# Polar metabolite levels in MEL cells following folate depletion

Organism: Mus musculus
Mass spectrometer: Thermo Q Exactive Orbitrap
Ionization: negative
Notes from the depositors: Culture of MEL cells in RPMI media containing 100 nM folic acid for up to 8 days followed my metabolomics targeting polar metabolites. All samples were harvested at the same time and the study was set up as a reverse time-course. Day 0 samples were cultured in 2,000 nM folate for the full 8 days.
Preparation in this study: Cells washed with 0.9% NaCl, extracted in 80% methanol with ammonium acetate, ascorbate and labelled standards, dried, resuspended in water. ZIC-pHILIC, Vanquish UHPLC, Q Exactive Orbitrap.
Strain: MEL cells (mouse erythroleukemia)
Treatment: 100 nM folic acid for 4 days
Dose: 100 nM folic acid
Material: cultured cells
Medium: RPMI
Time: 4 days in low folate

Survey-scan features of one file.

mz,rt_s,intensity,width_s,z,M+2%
582.694,1185,1.3e5,12,-,-
139.945,1185,1.2e5,25,-,-
724.619,1185,8.7e4,10,-,-
98.949,1185,8.2e4,9,-,-
604.676,1185,7.8e4,9,-,-
702.637,1185,7.7e4,7,-,-
522.730,1185,6.9e4,12,-,-
184.936,1185,5.6e4,22,-,-
484.736,1185,4.9e4,15,-,-
158.912,1185,4.5e4,6,-,-
542.739,1185,4.1e4,15,-,-
360.838,1185,3.2e4,7,-,-
618.654,1186,2.6e5,16,-,-
298.877,1186,1.8e5,12,-,-
285.855,1186,1.7e5,18,-,-
620.652,1186,1.4e5,16,-,-
718.611,1186,1.2e5,16,-,-
150.960,1186,1.1e5,46,-,-
236.919,1186,1.0e5,22,-,-
538.704,1186,9.0e4,16,-,-
740.592,1186,8.9e4,10,-,-
238.898,1186,8.3e4,19,-,-
116.953,1186,8.2e4,26,-,-
156.920,1186,7.2e4,9,-,-
203.909,1186,7.1e4,18,-,-
380.824,1186,7.0e4,26,-,-
224.884,1186,6.3e4,25,-,-
878.508,1186,6.1e4,13,-,-
444.782,1186,6.0e4,15,-,-
161.945,1186,5.7e4,53,-,-
880.504,1186,5.3e4,6,-,-
840.551,1186,4.9e4,10,-,-
842.551,1186,4.8e4,10,-,-
402.790,1186,4.5e4,12,-,-
339.201,1186,3.8e4,15,-,-
346.823,1186,3.5e4,6,-,-
824.575,1186,2.5e4,9,-,-
580.697,1188,2.4e5,16,-,-
536.705,1188,2.2e5,16,-,-
236.847,1188,1.2e5,26,-,-
362.797,1188,1.0e5,23,-,-
418.764,1188,8.8e4,19,-,-
183.935,1188,8.1e4,20,-,-
858.524,1188,5.4e4,16,-,-
504.783,1188,4.5e4,16,-,-
676.619,1188,4.4e4,10,-,-
145.015,1188,3.9e4,7,-,-
151.052,1188,3.7e4,20,-,-
108.046,1188,3.6e4,15,-,-
143.072,1188,3.3e4,18,-,-
460.756,1189,2.2e5,20,-,-
520.757,1189,1.6e5,22,-,-
282.888,1189,1.4e5,22,-,-
318.865,1189,1.2e5,23,-,-
658.672,1189,9.2e4,20,-,-
116.993,1189,8.8e4,35,-,-
680.655,1189,8.5e4,13,-,-
374.832,1189,8.1e4,12,-,-
382.845,1189,8.0e4,19,-,-
401.786,1189,5.7e4,23,-,-
116.968,1189,5.3e4,35,-,-
235.122,1189,5.2e4,39,-,-
114.926,1189,4.3e4,31,-,-
162.944,1189,4.2e4,10,-,-
820.566,1189,3.9e4,15,-,-
758.630,1189,3.7e4,9,-,-
648.648,1189,3.4e4,6,-,-
154.865,1189,3.3e4,17,-,-
224.890,1189,3.0e4,16,-,-
462.754,1189,3.0e4,15,-,-
116.955,1191,2.4e5,16,-,-
196.927,1191,2.3e5,28,-,-
98.949,1191,1.7e5,7,-,-
554.679,1191,1.1e5,22,-,-
756.568,1191,1.0e5,13,-,-
160.942,1191,1.0e5,12,-,-
116.926,1191,9.3e4,35,-,-
720.609,1191,7.1e4,13,-,-
894.479,1191,7.1e4,15,-,-
74.974,1191,3.9e4,28,-,-
596.670,1192,4.7e5,19,1,53
240.858,1192,4.6e5,26,-,-
161.953,1192,4.2e5,32,-,-
634.628,1192,3.2e5,17,1,49
552.679,1192,2.7e5,19,-,-
114.981,1192,2.5e5,32,-,-
296.824,1192,2.0e5,22,-,-
558.714,1192,1.4e5,20,-,-
115.976,1192,1.3e5,20,-,-
116.965,1192,1.2e5,34,-,-
396.798,1192,1.2e5,29,-,-
698.628,1192,1.1e5,19,-,-
160.956,1192,1.0e5,19,-,-
500.709,1192,9.6e4,22,-,-
774.540,1192,8.4e4,19,-,-
154.911,1192,7.9e4,9,-,-
600.667,1192,7.5e4,12,-,-
896.478,1192,6.6e4,15,-,-
560.713,1192,6.5e4,22,-,-
856.525,1192,6.4e4,20,-,-
